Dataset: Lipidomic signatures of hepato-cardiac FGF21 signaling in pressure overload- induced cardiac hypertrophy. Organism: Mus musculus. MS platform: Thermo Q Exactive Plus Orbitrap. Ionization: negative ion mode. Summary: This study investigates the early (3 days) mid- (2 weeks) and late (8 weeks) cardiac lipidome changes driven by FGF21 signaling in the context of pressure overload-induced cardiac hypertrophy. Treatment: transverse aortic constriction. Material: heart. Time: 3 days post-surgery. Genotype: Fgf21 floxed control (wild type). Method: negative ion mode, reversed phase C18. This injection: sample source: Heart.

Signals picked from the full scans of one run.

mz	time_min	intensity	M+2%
921.5176	13.66	1.1e5	-
872.5125	13.66	9.9e4	-
726.5819	13.66	9.3e4	-
198.8636	13.66	8.4e4	-
279.0066	13.66	7.4e4	-
682.6000	13.66	6.8e4	-
212.9971	13.67	9.3e4	-
597.0558	13.67	7.2e4	-
413.0060	13.67	6.7e4	-
870.6247	13.70	1.6e5	-
742.5768	13.70	1.2e5	-
461.0437	13.70	7.3e4	-
669.0391	13.70	6.6e4	-
776.5731	13.72	2.8e5	-
686.5773	13.72	1.9e5	-
218.9881	13.72	1.6e5	-
305.0233	13.72	1.1e5	-
429.0372	13.72	8.6e4	-
301.0120	13.72	7.5e4	-
513.0361	13.72	7.4e4	-
224.9981	13.72	7.3e4	-
159.0651	13.72	7.1e4	-
375.0093	13.72	6.9e4	-
377.0052	13.72	6.7e4	-
274.9962	13.72	6.6e4	-
527.0153	13.72	6.6e4	-
507.0285	13.72	6.5e4	-
854.5930	13.72	6.4e4	-
160.9727	13.73	2.2e5	-
291.0076	13.73	1.7e5	-
341.0045	13.73	1.6e5	-
229.0090	13.73	1.3e5	-
333.0189	13.73	1.2e5	-
152.9958	13.73	1.1e5	-
547.0218	13.73	1.0e5	-
483.0091	13.73	9.5e4	-
850.6662	13.73	9.2e4	-
399.0267	13.73	8.9e4	-
982.6072	13.73	8.2e4	-
399.0106	13.73	8.0e4	-
539.0352	13.73	7.7e4	-
808.6154	13.73	7.4e4	-
208.9836	13.73	7.3e4	-
577.0321	13.73	7.1e4	-
347.0140	13.73	6.7e4	-
639.0290	13.73	6.5e4	-
1004.7272	13.75	1.4e5	-
947.6541	13.75	1.1e5	-
332.9987	13.75	8.7e4	-
533.0426	13.75	8.4e4	-
252.9906	13.75	8.4e4	-
948.6733	13.75	8.2e4	-
253.0105	13.75	7.4e4	-
236.9954	13.75	6.8e4	-
164.9958	13.75	6.5e4	-
483.0457	13.76	8.1e4	-
413.0260	13.76	6.5e4	-
907.6951	13.77	1.3e5	-
908.6979	13.77	1.2e5	-
397.0311	13.77	7.1e4	-
276.9917	13.78	9.0e4	-
529.0310	13.79	9.4e4	-
565.0490	13.79	8.2e4	-
411.0101	13.79	7.1e4	-
785.6452	13.81	3.1e5	-
993.6077	13.81	2.8e5	-
245.0043	13.81	8.8e4	-
159.8927	13.81	7.7e4	-
178.9768	13.81	7.3e4	-
657.0568	13.81	6.4e4	-
785.6591	13.82	2.1e5	-
695.5046	13.82	1.7e5	-
874.6553	13.82	1.3e5	-
848.6390	13.82	8.3e4	-
626.5486	13.82	8.1e4	-
212.9974	13.83	9.3e4	-
1024.7394	13.83	9.1e4	-
363.0096	13.83	6.7e4	-
563.0337	13.84	6.6e4	-
190.8875	13.84	6.5e4	-
751.5673	13.85	2.6e5	-
754.5657	13.85	2.1e5	-
1189.7683	13.85	9.2e4	-
657.5799	13.85	9.0e4	-
654.5805	13.85	7.5e4	-
244.9853	13.85	7.1e4	-
800.6095	13.85	7.1e4	-
204.9397	13.86	2.7e5	-
860.6188	13.86	2.0e5	-
305.0034	13.86	7.2e4	-
297.0171	13.86	6.4e4	-
1180.7961	13.89	2.5e5	25
830.6744	13.90	1.9e5	-
757.6234	13.90	8.5e4	-
301.9561	13.90	6.5e4	-
792.5830	13.93	3.1e5	-
243.8993	13.93	2.6e5	-
692.6211	13.93	9.1e4	-
252.9907	13.93	7.1e4	-
198.8636	13.94	2.4e5	-
720.5774	13.94	2.1e5	-
245.8948	13.94	9.7e4	-
760.5878	13.94	7.0e4	-
808.6245	13.96	2.5e5	-
786.6033	13.96	1.3e5	-
244.8972	13.96	1.0e5	-
217.8777	13.96	9.5e4	-
1055.7340	13.96	7.2e4	-
256.9065	13.96	7.0e4	-
701.6063	13.97	1.1e5	-
202.8564	13.97	1.1e5	-
859.6643	13.99	3.1e5	-
259.9012	13.99	1.7e5	-
215.8454	13.99	1.4e5	-
243.9530	13.99	1.4e5	-
824.6201	13.99	1.3e5	-
219.8323	13.99	1.2e5	-
401.8814	13.99	1.1e5	-
812.6196	13.99	7.9e4	-
287.9040	13.99	6.8e4	-
905.5223	13.99	6.8e4	-
988.6781	14.00	2.5e5	-
782.6084	14.00	2.5e5	-
818.5988	14.00	1.6e5	-
423.0080	14.00	9.2e4	-
277.8750	14.00	8.3e4	-
893.6683	14.01	2.2e5	-
832.6248	14.01	2.0e5	-
199.8503	14.01	1.4e5	-
190.8584	14.01	9.4e4	-
787.6068	14.01	9.4e4	-
856.5181	14.01	6.7e4	-
691.5682	14.02	1.1e5	-
161.9125	14.02	7.6e4	-
806.6089	14.03	3.2e5	-
212.9102	14.03	3.0e5	-
836.6185	14.03	3.0e5	-
746.5929	14.03	2.5e5	-
962.6879	14.03	2.2e5	25
1018.7432	14.03	2.1e5	-
790.5878	14.03	1.2e5	-
900.6719	14.03	1.2e5	-
670.5728	14.03	1.2e5	-
732.5252	14.03	1.0e5	-
732.5932	14.06	1.1e5	-
399.0268	14.06	7.2e4	-
429.0172	14.06	6.7e4	-
152.9958	14.06	6.5e4	-
206.9418	14.07	1.2e5	-
567.0283	14.07	7.3e4	-
212.9973	14.07	7.1e4	-
1100.7703	14.09	1.9e5	32
245.0042	14.09	7.7e4	-
634.5620	14.09	6.4e4	-
799.6724	14.11	2.5e5	-
203.9402	14.11	1.2e5	-
194.9879	14.11	1.2e5	-
611.5650	14.11	8.0e4	-
677.5457	14.11	7.8e4	-
878.6880	14.11	7.2e4	-
481.0300	14.11	6.8e4	-
575.0531	14.11	6.7e4	-
1007.6234	14.12	3.0e5	-
1000.7386	14.12	1.9e5	-
890.6778	14.12	8.1e4	-
239.0145	14.12	7.9e4	-
435.0080	14.12	7.1e4	-
808.6244	14.13	2.0e5	-
212.9971	14.13	8.2e4	-
862.6555	14.14	2.6e5	24
877.6857	14.14	1.9e5	-
714.6090	14.14	1.0e5	-
255.0263	14.14	6.5e4	-
872.6400	14.16	2.5e5	-
1026.7548	14.16	1.6e5	-
654.6055	14.16	9.2e4	-
1007.7340	14.18	2.3e5	26
1033.7498	14.20	8.7e4	-
320.9984	14.20	8.3e4	-
771.6400	14.21	2.3e5	-
804.6040	14.21	1.8e5	-
405.0174	14.21	1.3e5	-
192.9885	14.21	1.2e5	-
1076.7706	14.21	1.0e5	-
152.9958	14.21	9.3e4	-
473.0050	14.21	7.0e4	-
573.0376	14.21	6.9e4	-
665.0442	14.21	6.5e4	-
938.6875	14.22	2.2e5	-
812.6085	14.22	1.8e5	-
597.0189	14.22	7.1e4	-
481.0131	14.22	6.9e4	-
269.0056	14.22	6.8e4	-
559.0413	14.22	6.6e4	-
186.9979	14.24	1.4e5	-
774.6025	14.24	1.0e5	-
391.0022	14.24	9.7e4	-
212.9972	14.24	9.3e4	-
289.0121	14.24	8.9e4	-
307.0023	14.24	8.4e4	-
